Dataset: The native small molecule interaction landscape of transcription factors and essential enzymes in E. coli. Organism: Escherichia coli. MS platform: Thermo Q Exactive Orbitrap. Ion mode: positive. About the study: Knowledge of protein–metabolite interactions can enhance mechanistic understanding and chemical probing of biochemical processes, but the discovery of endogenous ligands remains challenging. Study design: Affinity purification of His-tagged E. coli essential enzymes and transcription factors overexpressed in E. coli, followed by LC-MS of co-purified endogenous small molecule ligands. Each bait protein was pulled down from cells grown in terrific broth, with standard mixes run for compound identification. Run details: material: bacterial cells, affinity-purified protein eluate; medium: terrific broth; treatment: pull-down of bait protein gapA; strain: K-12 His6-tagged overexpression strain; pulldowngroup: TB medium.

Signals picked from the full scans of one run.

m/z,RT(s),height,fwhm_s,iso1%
293.243,45,5.1e4,41,-
359.144,45,4.3e4,27,-
180.101,45,3.9e4,12,-
365.147,45,3.3e4,12,-
196.070,45,2.5e4,8,-
309.168,47,4.4e4,13,-
194.048,47,4.2e4,17,-
156.078,48,6.1e4,9,-
132.138,48,4.5e4,44,-
214.034,48,3.6e4,17,-
193.050,48,3.3e4,8,-
353.207,49,9.6e4,13,-
258.223,49,5.5e4,8,-
375.138,49,4.8e4,9,-
403.175,49,4.1e4,5,-
339.007,51,7.3e4,12,-
238.244,51,5.8e4,9,-
560.015,74,9.7e4,19,-
122.096,74,8.5e4,23,-
134.117,78,6.1e4,34,-
396.816,80,8.8e4,20,-
108.081,81,8.5e4,21,-
290.883,86,8.7e4,12,-
202.216,86,4.8e4,16,-
224.086,87,8.5e4,12,-
118.259,87,4.8e4,28,-
282.044,88,6.3e4,11,-
204.912,88,4.5e4,12,-
111.065,90,5.3e4,27,-
1391.373,91,7.5e4,16,-
575.111,93,8.9e4,14,-
341.996,93,7.6e4,10,-
164.920,93,5.2e4,17,-
165.136,93,4.8e4,30,-
118.092,93,4.6e4,7,-
260.063,95,7.2e4,15,-
117.986,95,4.6e4,10,-
146.153,96,4.4e4,12,-
319.189,98,6.6e4,34,-
204.251,98,5.1e4,5,-
222.086,100,6.3e4,28,-
822.790,100,5.9e4,11,-
132.138,101,5.9e4,13,-
448.861,101,3.5e4,11,-
778.827,103,3.9e4,9,-
162.148,105,3.4e4,10,-
268.901,110,7.5e4,23,-
436.839,110,5.6e4,29,-
261.883,110,4.6e4,40,-
160.086,110,4.2e4,27,-
524.819,111,6.2e4,14,-
648.819,111,3.7e4,14,-
108.081,111,2.8e4,10,-
480.855,112,6.8e4,23,-
709.185,112,6.1e4,196,-
586.819,112,5.9e4,20,-
608.800,112,5.4e4,17,-
670.801,112,5.0e4,17,-
440.837,114,9.4e4,22,-
330.875,114,9.3e4,20,-
451.988,114,7.9e4,35,-
564.837,114,6.0e4,18,-
732.799,114,2.8e4,13,-
350.847,115,8.5e4,20,-
407.998,115,7.1e4,17,-
396.873,115,7.1e4,24,-
546.801,115,4.7e4,22,-
180.902,115,4.2e4,33,-
158.076,115,4.0e4,9,-
200.862,115,3.9e4,35,-
584.756,115,3.5e4,27,-
228.909,116,6.0e4,15,-
518.785,116,5.9e4,12,-
579.934,116,5.2e4,56,-
308.855,116,4.4e4,12,-
557.951,116,4.4e4,9,-
496.829,116,4.0e4,12,-
692.783,116,3.8e4,13,-
456.810,116,3.8e4,14,-
558.829,116,3.8e4,9,-
186.917,117,8.5e4,15,-
292.882,117,7.6e4,27,-
430.006,117,6.3e4,32,-
251.895,117,4.9e4,15,-
176.875,117,4.0e4,20,-
240.854,117,3.9e4,10,-
513.988,117,3.7e4,11,-
473.970,119,6.7e4,35,-
140.083,119,5.8e4,26,-
260.885,119,5.6e4,14,-
478.792,120,6.3e4,18,-
268.862,120,5.3e4,20,-
630.783,120,4.1e4,10,-
145.930,121,6.8e4,29,-
146.931,121,5.0e4,15,-
282.839,121,4.9e4,13,-
513.962,121,4.5e4,32,-
222.962,121,4.1e4,20,-
403.176,125,4.3e4,12,-
224.257,125,4.0e4,26,-
160.133,126,9.5e4,133,-
222.889,126,3.5e4,17,-
283.055,129,3.8e4,14,-
111.065,130,2.4e4,10,-
158.985,132,4.2e4,24,-
117.147,133,9.6e4,9,-
363.183,133,3.4e4,8,-
557.952,134,4.1e4,14,-
877.817,134,4.0e4,19,-
178.158,134,3.0e4,10,-
221.891,135,6.8e4,17,-
217.084,135,5.0e4,37,-
608.776,135,3.3e4,12,-
155.920,138,7.8e4,88,-
170.177,138,4.2e4,14,-
126.127,139,8.4e4,146,-
117.959,139,4.5e4,44,-
204.245,139,2.8e4,8,-
220.894,142,6.5e4,63,-
198.039,142,4.0e4,8,-
154.922,143,7.1e4,38,-
260.885,143,3.5e4,12,-
118.259,144,2.5e4,9,-
146.153,146,3.6e4,23,-
164.143,146,3.5e4,10,-
457.996,146,3.4e4,30,-
235.143,147,8.3e4,58,-
156.157,147,4.0e4,19,-
222.962,147,3.7e4,13,-
287.064,147,3.6e4,15,-
116.962,148,9.7e4,55,-
176.057,148,4.1e4,44,-
473.970,149,5.2e4,8,-
326.858,149,4.6e4,8,-
293.243,151,5.9e4,23,-
443.973,152,3.6e4,15,-
201.069,153,4.4e4,42,-
498.014,153,3.4e4,8,-
218.045,155,4.2e4,27,-
242.028,156,6.7e4,44,-
224.881,156,4.9e4,17,-
235.335,158,8.3e4,74,-
158.985,158,6.2e4,101,-
219.085,158,3.5e4,13,-
298.017,160,7.1e4,49,-
224.257,160,3.6e4,22,-
170.177,161,4.6e4,17,-
116.107,161,3.3e4,26,-
329.246,162,4.2e4,18,-
326.858,164,4.6e4,17,-
195.066,164,4.2e4,14,-
295.168,164,4.0e4,26,-
202.216,165,4.9e4,24,-
139.987,169,3.0e4,14,-
192.052,170,5.3e4,81,-
115.964,171,8.7e4,69,-
279.084,171,8.4e4,60,-
273.035,171,4.0e4,30,-
287.065,171,3.8e4,10,-
146.153,173,3.8e4,22,-
579.934,173,3.6e4,12,-
132.138,174,6.2e4,114,-
233.043,174,5.3e4,38,-
541.978,174,4.5e4,30,-
200.980,175,5.9e4,72,-
603.952,175,5.2e4,53,-
339.007,175,3.9e4,14,-
293.243,176,9.0e4,19,-
186.221,176,6.7e4,60,-
314.902,176,4.2e4,27,-
118.259,176,4.0e4,50,-
476.007,179,4.5e4,15,-
134.117,179,3.0e4,14,-
329.246,180,4.2e4,6,-
194.048,180,3.3e4,10,-
258.023,183,3.4e4,14,-
364.188,185,9.0e4,27,-
261.073,185,6.4e4,74,-
322.171,185,4.5e4,10,-
201.069,185,4.1e4,9,-
265.359,187,9.3e4,35,-
152.070,188,4.4e4,13,-
226.903,194,3.5e4,9,-
117.986,194,3.0e4,6,-
139.987,196,4.0e4,26,-
265.137,197,9.3e4,13,-
414.032,198,3.8e4,33,-
287.064,200,5.0e4,14,-
309.167,200,4.1e4,10,-
143.154,201,5.3e4,12,-
235.331,203,8.2e4,15,-
262.042,203,5.0e4,10,-
402.295,203,4.4e4,14,-
319.167,203,4.2e4,29,-
204.250,205,6.7e4,36,-
575.111,205,6.5e4,17,-
1391.373,205,4.7e4,65,-
159.149,205,4.1e4,12,-
121.130,206,2.1e4,12,-
117.986,207,3.4e4,10,-
118.093,208,4.1e4,14,-
134.117,208,2.8e4,13,-
372.285,211,8.8e4,10,-
235.335,211,8.3e4,29,-
309.168,212,3.6e4,10,-
381.190,214,4.3e4,32,-
877.818,215,4.5e4,29,-
240.221,217,5.8e4,59,-
367.148,217,4.6e4,20,-
155.117,217,3.8e4,12,-
252.119,221,7.6e4,8,-
202.216,221,5.1e4,67,-
180.101,223,4.3e4,12,-
117.986,223,3.9e4,12,-
329.244,224,6.7e4,8,-
137.115,224,6.4e4,136,-
381.190,226,5.2e4,24,-
493.407,226,4.8e4,6,-
118.094,226,3.5e4,15,-
118.150,229,4.4e4,32,-
224.257,229,4.0e4,33,-
151.131,229,3.6e4,15,-
164.143,232,5.2e4,13,-
121.130,232,4.1e4,9,-
143.154,232,3.8e4,10,-
375.266,233,5.6e4,8,-
139.987,233,4.1e4,13,-
200.219,234,6.8e4,37,-
181.130,234,4.7e4,13,-
603.952,235,5.7e4,24,-
531.148,238,7.2e4,33,-
203.242,239,9.4e4,18,-
118.150,240,4.1e4,9,-
553.129,242,9.6e4,95,-
164.929,244,5.3e4,28,-
184.888,244,4.8e4,8,-
509.140,246,9.2e4,26,-
493.407,247,5.6e4,20,-
152.070,248,4.7e4,26,-
118.020,248,3.2e4,6,-
181.130,251,3.9e4,12,-
204.251,252,6.0e4,23,-
367.148,252,4.6e4,10,-
364.187,255,5.8e4,36,-
184.919,255,4.6e4,8,-
204.247,256,6.9e4,22,-
235.331,258,9.6e4,14,-
292.180,260,6.8e4,64,-
329.246,261,5.5e4,10,-
295.236,261,5.1e4,13,-
250.890,261,4.3e4,13,-
132.138,262,5.7e4,12,-
370.042,262,4.9e4,9,-
117.986,262,4.6e4,33,-
309.168,262,4.3e4,22,-
199.073,262,3.3e4,12,-
169.133,265,5.7e4,18,-
115.964,266,5.0e4,18,-
192.052,266,3.3e4,14,-
404.179,267,6.0e4,58,-
286.247,267,5.0e4,10,-
232.087,267,4.1e4,10,-
317.210,271,3.6e4,10,-
575.111,272,7.2e4,38,-
367.148,272,4.5e4,19,-
158.985,272,4.5e4,12,-
121.130,272,2.6e4,10,-
520.291,274,4.4e4,13,-
181.130,275,5.5e4,12,-
184.888,279,5.9e4,26,-
279.263,279,4.9e4,36,-
232.087,281,4.7e4,14,-
202.216,283,4.3e4,32,-
362.194,283,3.8e4,18,-
159.149,284,5.2e4,22,-
255.219,285,6.1e4,27,-
126.127,287,5.9e4,26,-
536.233,288,4.3e4,23,-
224.257,289,6.4e4,15,-
118.094,289,3.7e4,14,-
181.130,294,5.0e4,19,-
144.138,294,4.5e4,8,-
302.218,297,4.7e4,9,-
118.225,297,4.6e4,9,-
118.259,299,4.5e4,50,-
184.888,299,3.4e4,12,-
181.100,301,5.4e4,26,-
531.147,303,6.3e4,46,-
121.130,304,3.4e4,14,-
525.083,307,6.5e4,9,-
480.298,308,9.6e4,70,-
709.185,308,5.7e4,20,-
459.111,310,7.1e4,19,-
117.986,310,6.2e4,49,-
118.020,310,4.1e4,36,-
199.216,310,3.9e4,11,-
419.118,311,3.0e4,10,-
160.133,316,7.8e4,64,-
204.251,316,5.7e4,9,-
240.221,318,7.0e4,36,-
877.818,318,5.6e4,57,-
255.219,318,5.4e4,17,-
235.138,320,8.5e4,10,-
180.101,320,5.9e4,22,-
493.407,320,3.6e4,9,-
381.190,321,6.9e4,79,-
377.178,321,6.3e4,20,-
137.115,322,4.6e4,17,-
329.246,324,6.0e4,18,-
118.259,324,4.5e4,18,-
202.216,324,4.1e4,8,-
317.218,326,4.3e4,14,-
118.093,326,4.0e4,11,-
132.138,327,5.2e4,11,-
514.252,330,6.4e4,5,-
242.284,331,5.1e4,8,-
118.020,331,4.5e4,19,-
204.249,331,4.5e4,9,-
419.118,332,5.9e4,32,-
224.257,332,4.9e4,11,-
235.330,335,9.8e4,18,-
241.230,335,5.3e4,8,-
105.131,339,4.0e4,22,-
181.100,340,6.2e4,20,-
525.082,340,5.1e4,41,-
232.087,341,6.3e4,19,-
208.938,341,6.2e4,31,-
341.995,343,6.8e4,34,-
326.053,344,5.7e4,33,-
432.017,345,7.4e4,25,-
352.032,345,5.8e4,24,-
118.259,346,5.7e4,39,-
184.888,346,4.8e4,10,-
459.111,348,6.5e4,43,-
234.917,349,8.5e4,33,-
314.279,349,7.3e4,9,-
531.147,349,5.8e4,11,-
404.178,349,5.6e4,17,-
218.189,349,5.6e4,29,-
520.290,349,3.7e4,11,-
274.909,352,8.0e4,18,-
553.129,352,5.4e4,25,-
240.221,352,5.2e4,18,-
392.024,354,7.8e4,18,-
144.927,354,7.3e4,31,-
118.093,354,6.4e4,13,-
709.184,354,5.3e4,6,-
509.140,357,4.3e4,11,-
181.130,358,6.8e4,34,-
202.216,363,6.1e4,34,-
192.174,366,7.5e4,11,-
232.087,366,5.6e4,17,-
132.138,367,6.2e4,9,-
342.196,368,6.0e4,31,-
324.169,369,8.0e4,13,-
516.316,374,6.0e4,13,-
400.110,382,5.0e4,8,-
298.215,387,7.6e4,21,-
186.221,387,6.7e4,23,-
362.152,388,4.8e4,23,-
267.246,390,9.2e4,29,-
117.986,390,7.6e4,63,-
342.196,390,5.8e4,15,-
240.221,391,5.7e4,32,-
118.225,391,5.7e4,28,-
399.109,391,5.1e4,11,-
329.245,392,6.4e4,23,-
241.230,395,6.6e4,20,-
324.169,395,6.5e4,15,-
536.234,396,5.1e4,20,-
246.067,397,7.7e4,14,-
181.130,397,5.8e4,11,-
156.078,398,8.7e4,18,-
118.259,398,6.4e4,35,-
121.130,400,6.1e4,26,-
401.108,401,7.6e4,20,-
363.131,406,7.5e4,14,-
141.102,407,9.7e4,24,-
152.070,407,9.2e4,16,-
118.225,407,7.1e4,9,-
400.109,408,7.7e4,24,-
204.249,410,5.8e4,15,-
1067.415,412,9.0e4,230,-
164.143,414,8.4e4,11,-
877.816,416,8.3e4,14,-
294.178,416,7.9e4,15,-
531.418,419,8.6e4,7,-
405.277,419,8.1e4,10,-
363.131,421,8.3e4,16,-
362.133,426,8.7e4,51,-
397.110,427,9.1e4,10,-
164.143,431,9.2e4,10,-
329.246,432,7.4e4,8,-
363.131,437,8.8e4,8,-
265.360,438,9.6e4,7,-
468.331,475,6.8e4,10,-
181.131,476,9.7e4,8,-
1377.016,481,8.2e4,7,-
